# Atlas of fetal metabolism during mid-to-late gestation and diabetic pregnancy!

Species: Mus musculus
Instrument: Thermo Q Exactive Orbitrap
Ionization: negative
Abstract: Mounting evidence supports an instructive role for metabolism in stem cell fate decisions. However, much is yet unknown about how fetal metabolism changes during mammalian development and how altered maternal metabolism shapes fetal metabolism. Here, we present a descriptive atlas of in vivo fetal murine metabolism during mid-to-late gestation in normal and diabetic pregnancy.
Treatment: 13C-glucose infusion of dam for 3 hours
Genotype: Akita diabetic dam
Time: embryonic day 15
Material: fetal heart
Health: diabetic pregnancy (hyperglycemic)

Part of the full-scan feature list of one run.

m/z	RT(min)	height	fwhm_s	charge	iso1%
199.065	5.41	1.6e5	23	1	10
325.036	5.41	1.4e5	16	-	-
389.085	5.41	1.2e5	20	-	-
393.116	5.41	9.7e4	22	1	17
422.143	5.41	8.2e4	32	-	-
199.076	5.41	6.8e4	16	-	-
420.127	5.41	6.4e4	32	-	-
223.045	5.41	6.2e4	26	-	-
423.090	5.41	5.5e4	13	-	-
187.060	5.41	5.3e4	36	-	-
429.049	5.41	5.1e4	26	-	-
199.051	5.41	5.0e4	32	-	-
399.117	5.41	4.7e4	13	-	-
161.008	5.41	4.4e4	23	-	-
99.007	5.41	3.6e4	16	-	-
621.212	5.41	3.1e4	36	-	-
379.992	5.41	3.0e4	36	-	-
224.037	5.41	2.7e4	26	-	-
110.035	5.41	2.0e4	20	-	-
384.106	5.41	1.7e4	13	-	-
610.169	5.46	1.6e5	22	1	20
477.059	5.46	1.5e5	19	-	-
503.055	5.46	1.4e5	22	1	13
80.973	5.46	1.2e5	19	-	-
443.046	5.46	1.1e5	29	-	-
643.091	5.46	9.7e4	22	-	-
632.150	5.46	8.1e4	26	1	25
146.081	5.46	8.0e4	32	-	-
302.015	5.46	7.9e4	32	-	-
406.071	5.46	6.7e4	19	-	-
434.159	5.46	5.5e4	32	-	-
437.039	5.46	5.1e4	26	-	-
629.095	5.46	5.0e4	19	-	-
637.080	5.46	4.0e4	16	-	-
502.059	5.46	3.8e4	19	-	-
191.008	5.46	3.2e4	32	-	-
442.123	5.46	3.1e4	22	-	-
425.079	5.46	3.1e4	13	-	-
297.014	5.46	2.8e4	32	-	-
511.041	5.46	2.8e4	19	-	-
581.033	5.46	2.8e4	16	-	-
203.030	5.46	2.7e4	16	-	-
607.113	5.46	2.6e4	13	-	-
277.015	5.46	2.5e4	26	-	-
99.771	5.46	2.4e4	16	-	-
603.015	5.46	2.0e4	22	-	-
239.017	5.46	1.8e4	19	-	-
459.020	5.46	1.8e4	19	-	-
843.239	5.46	1.7e4	22	-	-
180.033	5.46	1.7e4	32	-	-
229.071	5.46	1.5e4	64	-	-
297.243	5.46	1.4e4	74	-	-
199.008	5.51	1.9e5	32	-	-
265.009	5.51	1.3e5	36	-	-
399.052	5.51	1.3e5	19	-	-
225.033	5.51	1.1e5	29	-	-
182.991	5.51	9.6e4	65	-	-
191.049	5.51	7.3e4	32	-	-
78.957	5.51	5.2e4	19	-	-
298.963	5.51	4.9e4	16	-	-
199.016	5.51	4.7e4	29	-	-
199.055	5.51	4.6e4	35	-	-
832.197	5.51	4.6e4	19	-	-
317.018	5.51	4.1e4	19	-	-
843.136	5.51	2.8e4	16	-	-
433.020	5.51	2.6e4	13	-	-
854.178	5.51	2.5e4	22	-	-
200.002	5.51	2.1e4	142	-	-
172.997	5.51	1.9e4	26	-	-
821.151	5.51	1.9e4	13	-	-
443.123	5.51	1.8e4	19	-	-
129.999	5.51	1.7e4	148	-	-
127.039	5.51	1.6e4	70	-	-
618.156	5.51	1.5e4	13	-	-
236.993	5.57	6.9e4	36	-	-
192.032	5.57	5.9e4	55	-	-
191.027	5.57	5.6e4	16	-	-
129.003	5.57	3.8e4	29	-	-
129.013	5.57	3.7e4	25	-	-
261.006	5.57	3.6e4	22	-	-
398.053	5.57	3.2e4	13	-	-
111.008	5.57	3.1e4	48	-	-
293.114	5.57	2.2e4	29	-	-
569.164	5.57	2.2e4	112	1	53
166.022	5.57	2.0e4	138	-	-
164.954	5.57	1.8e4	132	-	-
219.077	5.57	1.7e4	22	-	-
85.028	5.62	2.1e5	35	-	-
99.007	5.62	1.0e5	29	-	-
182.955	5.62	8.7e4	184	-	-
391.032	5.62	7.3e4	16	-	-
413.046	5.62	6.0e4	22	-	-
402.107	5.62	3.7e4	25	-	-
222.022	5.62	3.3e4	36	-	-
184.952	5.62	3.0e4	64	-	-
127.075	5.62	2.8e4	45	-	-
217.015	5.62	2.6e4	22	-	-
116.066	5.62	2.3e4	16	-	-
465.088	5.62	2.2e4	19	-	-
465.028	5.62	2.2e4	29	-	-
654.133	5.62	2.1e4	26	-	-
510.958	5.62	1.9e4	26	-	-
276.986	5.62	1.8e4	32	-	-
312.172	5.62	1.6e4	32	-	-
444.049	5.62	1.5e4	19	-	-
280.068	5.62	1.5e4	19	-	-
351.071	5.67	2.1e5	22	1	13
128.070	5.67	2.1e5	29	-	-
433.122	5.67	1.3e5	19	1	16
388.081	5.67	1.2e5	39	-	-
150.041	5.67	8.8e4	25	-	-
261.012	5.67	7.6e4	42	-	-
435.088	5.67	6.3e4	22	-	-
254.995	5.67	5.9e4	36	-	-
129.034	5.67	4.0e4	35	-	-
190.948	5.67	3.6e4	25	-	-
432.107	5.67	3.5e4	36	-	-
286.991	5.67	3.1e4	35	-	-
324.993	5.67	3.0e4	42	-	-
305.001	5.67	2.6e4	32	-	-
410.063	5.67	2.3e4	35	-	-
105.935	5.67	2.1e4	225	-	-
514.098	5.67	2.1e4	39	-	-
454.089	5.67	1.8e4	32	-	-
634.178	5.67	1.6e4	122	-	-
373.053	5.67	1.5e4	13	-	-
643.194	5.67	1.2e4	29	-	-
630.176	5.67	1.1e4	19	-	-
293.997	5.73	1.3e5	35	-	-
199.048	5.73	1.1e5	42	-	-
182.956	5.73	7.2e4	32	-	-
371.974	5.73	6.1e4	32	-	-
124.006	5.73	5.9e4	42	-	-
343.053	5.73	5.1e4	22	-	-
228.018	5.73	4.7e4	29	-	-
129.002	5.73	4.5e4	32	-	-
326.983	5.73	4.2e4	39	-	-
116.057	5.73	4.0e4	19	-	-
129.023	5.73	3.1e4	22	-	-
191.089	5.73	2.7e4	35	-	-
94.969	5.73	2.4e4	209	-	-
402.970	5.73	2.1e4	16	-	-
379.101	5.73	1.9e4	29	-	-
93.044	5.73	1.8e4	22	-	-
290.099	5.73	1.7e4	16	-	-
450.948	5.73	1.7e4	19	-	-
190.999	5.73	1.6e4	16	-	-
240.143	5.73	1.5e4	32	-	-
236.173	5.73	1.5e4	142	-	-
281.160	5.73	1.2e4	19	-	-
376.118	5.78	1.9e5	29	1	16
632.172	5.78	1.6e5	132	-	-
173.056	5.78	8.6e4	32	-	-
190.991	5.78	8.2e4	26	-	-
233.077	5.78	6.9e4	29	-	-
213.001	5.78	5.6e4	32	-	-
364.985	5.78	4.4e4	29	-	-
182.980	5.78	3.0e4	61	-	-
224.082	5.78	2.5e4	279	-	-
191.036	5.78	2.4e4	16	-	-
433.193	5.78	1.5e4	13	-	-
275.002	5.78	1.5e4	16	-	-
72.968	5.78	1.2e4	45	-	-
225.018	5.83	9.5e4	26	-	-
152.995	5.83	9.3e4	29	-	-
137.985	5.83	8.2e4	32	-	-
215.055	5.83	3.1e4	140	-	-
166.030	5.83	2.9e4	77	-	-
143.045	5.83	2.8e4	29	-	-
184.934	5.83	2.8e4	55	-	-
185.056	5.83	2.7e4	22	-	-
265.044	5.83	2.6e4	29	-	-
279.098	5.83	2.4e4	29	-	-
166.956	5.83	2.3e4	26	-	-
138.940	5.83	1.8e4	29	-	-
122.974	5.89	1.3e5	67	-	-
165.076	5.89	4.2e4	29	-	-
188.938	5.89	3.1e4	35	-	-
355.097	5.89	2.9e4	22	-	-
272.018	5.89	2.8e4	19	-	-
216.098	5.89	2.5e4	23	-	-
253.996	5.89	2.3e4	16	-	-
470.008	5.89	2.3e4	16	-	-
390.981	5.89	2.2e4	29	-	-
421.168	5.89	2.0e4	22	-	-
215.022	5.89	1.9e4	16	-	-
217.071	5.89	1.6e4	35	-	-
206.949	5.89	1.5e4	19	-	-
168.077	5.94	1.9e5	26	-	-
206.046	5.94	1.8e5	32	-	-
179.034	5.94	1.1e5	29	-	-
784.149	5.94	9.3e4	26	1	36
140.985	5.94	8.8e4	38	-	-
114.041	5.94	6.2e4	19	-	-
192.087	5.94	6.0e4	26	-	-
154.946	5.94	5.9e4	32	-	-
154.047	5.94	5.0e4	19	-	-
238.030	5.94	4.1e4	19	-	-
188.023	5.94	3.9e4	16	-	-
189.076	5.94	3.7e4	83	-	-
